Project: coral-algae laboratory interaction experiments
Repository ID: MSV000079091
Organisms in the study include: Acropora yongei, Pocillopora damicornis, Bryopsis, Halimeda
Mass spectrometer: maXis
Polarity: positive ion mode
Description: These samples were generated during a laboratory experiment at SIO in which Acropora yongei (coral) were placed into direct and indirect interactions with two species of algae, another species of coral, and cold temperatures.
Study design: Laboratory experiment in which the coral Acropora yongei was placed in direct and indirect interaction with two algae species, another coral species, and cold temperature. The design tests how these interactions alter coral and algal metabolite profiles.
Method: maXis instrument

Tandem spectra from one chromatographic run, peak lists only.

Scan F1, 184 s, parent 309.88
above 25% of base peak: 141.11; 212.93; 214.92; 220.45; 222.88; 223.02; 223.93; 234.92; 239.02; 243.20; 248.90; 250.91; 261.30; 261.93; 263.87; 268.92; 268.94; 269.92; 270.92; 272.88; 274.41; 276.91; 280.18; 280.59; 281.89; 285.18; 294.92; 296.94

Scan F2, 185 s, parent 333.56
5-25%: 130.11; 143.13; 186.89; 194.91; 200.15; 242.91; 246.88; 253.38; 255.88; 263.89; 282.40; 287.25; 293.87; 295.07; 301.67; 307.41 | above 25% of base peak: 129.10; 169.15; 203.92; 258.88; 274.87; 276.91; 282.91; 286.91; 287.41; 294.92; 300.92; 317.94

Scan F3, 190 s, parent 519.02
above 25% of base peak: 368.46; 372.84; 386.47; 388.84; 399.01; 411.86; 417.83; 424.48; 424.97; 425.06; 432.48; 441.31; 442.49; 451.50; 451.97; 456.57; 456.76; 464.34; 472.80; 480.48; 480.98; 489.48; 489.56; 489.98; 490.49; 498.49; 507.50; 507.99

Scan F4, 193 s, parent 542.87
above 25% of base peak: 109.02; 150.98; 283.48; 307.16; 312.46; 320.47; 320.91; 330.47; 339.48; 350.86; 350.88; 363.41; 368.47; 368.99; 377.47; 386.48; 395.48; 395.84; 395.98; 414.16; 428.86; 429.86; 442.31; 442.49; 442.98; 447.86; 451.48; 451.53

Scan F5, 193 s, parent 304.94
above 25% of base peak: 50.43; 100.08; 107.47; 130.07; 158.96; 169.13; 174.88; 184.43; 186.08; 187.03; 200.95; 203.93; 206.89; 207.90; 207.90; 208.87; 212.92; 223.38; 224.90; 227.88; 231.90; 232.90; 233.91; 245.91; 246.88; 260.42; 284.42; 296.41

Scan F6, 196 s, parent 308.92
above 25% of base peak: 87.13; 126.47; 127.04; 141.10; 194.90; 195.09; 216.90; 217.05; 218.92; 225.38; 228.40; 232.80; 239.93; 242.90; 243.86; 247.37; 249.93; 250.91; 251.12; 251.92; 260.91; 263.05; 264.91; 268.91; 269.92; 286.93; 290.91; 299.90

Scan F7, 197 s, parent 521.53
5-25%: 202.34; 316.37; 330.51; 378.16; 402.59; 406.81; 408.83; 420.72; 424.98; 431.35; 438.20; 438.75; 443.28; 452.00; 460.80; 480.99 | above 25% of base peak: 386.48; 395.48; 396.87; 424.47; 433.47; 442.48; 451.49; 480.48; 498.49; 498.99; 500.48; 507.49

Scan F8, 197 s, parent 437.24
above 25% of base peak: 221.92; 230.09; 245.56; 249.59; 253.90; 265.57; 268.08; 282.52; 282.84; 283.89; 301.34; 307.60; 332.88; 333.18; 334.86; 335.82; 339.84; 342.85; 343.87; 347.17; 350.86; 351.33; 353.84; 360.86; 389.33; 401.16; 416.85; 437.24

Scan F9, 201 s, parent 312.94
5-25%: 79.52; 97.99; 104.11; 173.95; 176.90; 196.92; 202.88; 206.90; 215.89; 224.89; 225.89; 234.23; 240.90; 244.24; 246.37; 252.89; 253.88; 258.94; 260.90; 263.88; 263.90; 277.91; 292.91 | above 25% of base peak: 214.92; 258.90; 276.91; 294.93; 296.93

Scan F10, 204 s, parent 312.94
5-25%: 68.15; 91.77; 92.36; 133.12; 136.92; 157.95; 194.98; 202.95; 212.29; 224.89; 225.90; 236.88; 246.90; 250.40; 268.03; 292.92 | above 25% of base peak: 158.93; 229.95; 242.93; 254.88; 258.90; 259.90; 272.89; 276.91; 277.90; 286.91; 294.92; 295.93

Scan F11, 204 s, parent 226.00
5-25%: 108.50; 116.93; 145.95; 146.91; 152.93; 152.96; 163.96; 165.92; 168.95; 170.91; 180.95 | above 25% of base peak: 104.96; 107.09; 120.95; 122.96; 131.99; 134.95; 135.90; 138.96; 148.95; 156.98; 164.92; 166.95; 167.94; 175.91; 182.91; 191.92; 204.92

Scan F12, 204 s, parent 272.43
above 25% of base peak: 46.68; 134.79; 140.92; 144.84; 155.92; 156.95; 176.12; 186.93; 190.41; 191.94; 204.92; 208.41; 208.92; 210.45; 212.92; 213.92; 214.92; 215.89; 216.94; 222.22; 228.12; 233.90; 234.38; 234.96; 241.92; 251.42; 260.92; 262.91

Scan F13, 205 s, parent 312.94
5-25%: 141.59; 152.95; 160.78; 192.00; 197.41; 206.44; 206.88; 214.92; 224.90; 225.39; 230.92; 231.06; 235.85; 241.92; 245.88; 248.38; 252.91; 268.88; 277.89; 281.90; 286.90; 296.91 | above 25% of base peak: 242.90; 258.90; 276.91; 277.91; 278.90; 294.92

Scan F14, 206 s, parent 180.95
5-25%: 80.32; 88.95; 97.96; 100.93; 100.95; 106.47; 109.35; 109.94; 110.98; 114.95; 124.95; 127.46; 127.97; 137.99; 140.96; 147.93; 148.45; 150.95; 153.72; 156.98; 158.97; 170.97; 174.99; 180.93 | above 25% of base peak: 116.93; 120.95; 134.94; 138.97

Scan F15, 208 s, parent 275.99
5-25%: 63.98; 134.94; 140.91; 155.82; 158.93; 160.99; 162.95; 165.91; 167.91; 181.42; 185.89; 186.93; 194.93; 199.93; 200.93; 203.92; 204.41; 209.92; 212.93; 216.91; 217.94; 218.89; 219.23; 232.85; 235.91 | above 25% of base peak: 198.93; 216.94; 234.95

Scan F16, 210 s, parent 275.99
5-25%: 74.43; 82.70; 90.80; 134.94; 136.93; 149.91; 153.92; 168.93; 174.99; 180.92; 181.92; 185.90; 191.92; 199.94; 207.38; 207.88; 212.92; 217.95; 222.42; 224.90; 232.92; 233.89; 243.92; 247.05; 265.90 | above 25% of base peak: 198.93; 216.94; 234.95

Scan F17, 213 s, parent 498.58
above 25% of base peak: 111.06; 121.04; 143.12; 144.06; 160.10; 188.10; 243.12; 329.86; 330.48; 351.87; 373.38; 383.86; 389.86; 390.21; 395.79; 400.44; 426.50; 430.36; 432.82; 442.98; 454.55; 457.16; 463.67; 465.12; 481.20; 486.91; 489.88; 498.65

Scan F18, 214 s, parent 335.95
above 25% of base peak: 53.56; 141.05; 185.02; 186.90; 196.94; 213.75; 214.87; 215.89; 215.96; 223.01; 224.94; 239.96; 244.86; 258.90; 258.93; 260.89; 264.88; 266.37; 274.85; 276.91; 278.89; 286.90; 291.41; 294.93; 302.39; 314.41; 317.94; 319.18

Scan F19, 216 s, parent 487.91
5-25%: 217.14; 293.12; 295.89; 328.41; 342.86; 353.35; 364.98; 401.29; 447.86 | above 25% of base peak: 45.99; 218.88; 291.14; 314.85; 318.88; 332.87; 348.80; 367.31; 368.88; 374.82; 376.82; 392.83; 410.84; 410.89; 411.83; 412.84; 428.85; 429.84; 446.86

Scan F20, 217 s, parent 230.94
above 25% of base peak: 109.10; 128.44; 138.10; 139.96; 148.93; 150.94; 155.92; 164.92; 165.43; 167.96; 168.70; 172.90; 176.95; 181.41; 181.92; 182.41; 182.94; 191.94; 192.90; 194.91; 195.90; 196.46; 203.94; 208.94; 212.92; 213.88; 220.92; 230.93

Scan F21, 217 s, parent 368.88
above 25% of base peak: 184.05; 194.45; 194.91; 208.55; 212.92; 213.05; 217.86; 222.90; 239.88; 243.86; 245.54; 245.86; 253.45; 254.57; 254.88; 273.85; 274.17; 276.86; 281.18; 281.91; 290.90; 295.37; 297.89; 298.84; 308.91; 317.38; 330.33; 350.86

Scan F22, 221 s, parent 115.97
above 25% of base peak: 97.96; 108.49

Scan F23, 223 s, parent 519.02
above 25% of base peak: 183.09; 294.13; 330.48; 383.52; 386.49; 386.56; 395.48; 404.37; 413.49; 414.48; 416.51; 424.48; 433.47; 436.94; 442.48; 443.28; 444.86; 445.50; 451.49; 452.17; 457.80; 463.01; 480.47; 480.50; 498.48; 507.43; 507.49; 507.99

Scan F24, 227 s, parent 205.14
5-25%: 99.48; 103.97; 118.93; 119.94; 129.46; 131.96; 139.94; 144.43; 146.91; 151.93; 162.09; 180.92; 194.91 | above 25% of base peak: 77.43; 98.97; 104.96; 115.97; 120.95; 134.94; 135.00; 138.97; 149.10; 149.95; 156.98; 164.93; 173.13; 193.94; 196.94

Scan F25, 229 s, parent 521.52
5-25%: 271.90; 320.48; 339.97; 368.46; 372.22; 387.36; 388.81; 395.48; 406.49; 424.99; 441.24; 451.99; 452.50; 454.80; 456.81; 459.34; 481.00; 489.47; 498.99; 499.48; 500.98; 507.49 | above 25% of base peak: 386.48; 424.48; 442.48; 451.49; 480.48; 498.49

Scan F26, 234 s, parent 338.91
above 25% of base peak: 157.08; 230.88; 233.90; 234.41; 234.90; 242.91; 251.91; 252.92; 253.88; 258.89; 263.88; 270.87; 272.88; 272.94; 275.62; 278.92; 281.94; 283.40; 290.15; 290.90; 294.93; 298.93; 302.87; 312.89; 320.91; 321.89; 328.81; 328.92

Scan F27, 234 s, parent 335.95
above 25% of base peak: 173.52; 193.50; 225.89; 239.88; 243.86; 252.41; 253.38; 254.88; 258.61; 260.92; 265.90; 272.89; 276.91; 277.87; 278.90; 288.89; 293.18; 294.26; 294.91; 294.93; 295.19; 297.89; 297.90; 299.88; 299.93; 308.90; 312.92; 314.88

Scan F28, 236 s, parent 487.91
5-25%: 195.97; 245.13; 281.90; 283.87; 298.17; 338.95; 341.52; 346.87; 350.87; 361.20; 375.15; 376.81; 380.16; 392.75; 392.93; 393.79; 394.78; 401.18; 438.81 | above 25% of base peak: 314.86; 332.86; 351.89; 374.82; 392.83; 410.85; 411.85; 428.85; 446.86

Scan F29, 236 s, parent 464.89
above 25% of base peak: 179.80; 234.91; 235.74; 237.10; 253.38; 254.86; 291.87; 295.17; 316.85; 321.39; 332.79; 332.86; 342.36; 346.19; 351.85; 352.87; 354.80; 368.15; 374.17; 379.86; 392.82; 394.83; 410.83; 412.84; 418.84; 428.86; 435.56; 436.87

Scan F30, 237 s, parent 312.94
5-25%: 96.93; 151.03; 185.04; 194.91; 196.01; 202.90; 206.91; 207.89; 210.89; 214.10; 218.41; 225.92; 234.89; 235.39; 236.88; 264.38; 268.89; 290.94; 293.30 | above 25% of base peak: 234.97; 258.90; 259.90; 276.91; 277.91; 286.90; 294.92; 295.92; 312.93
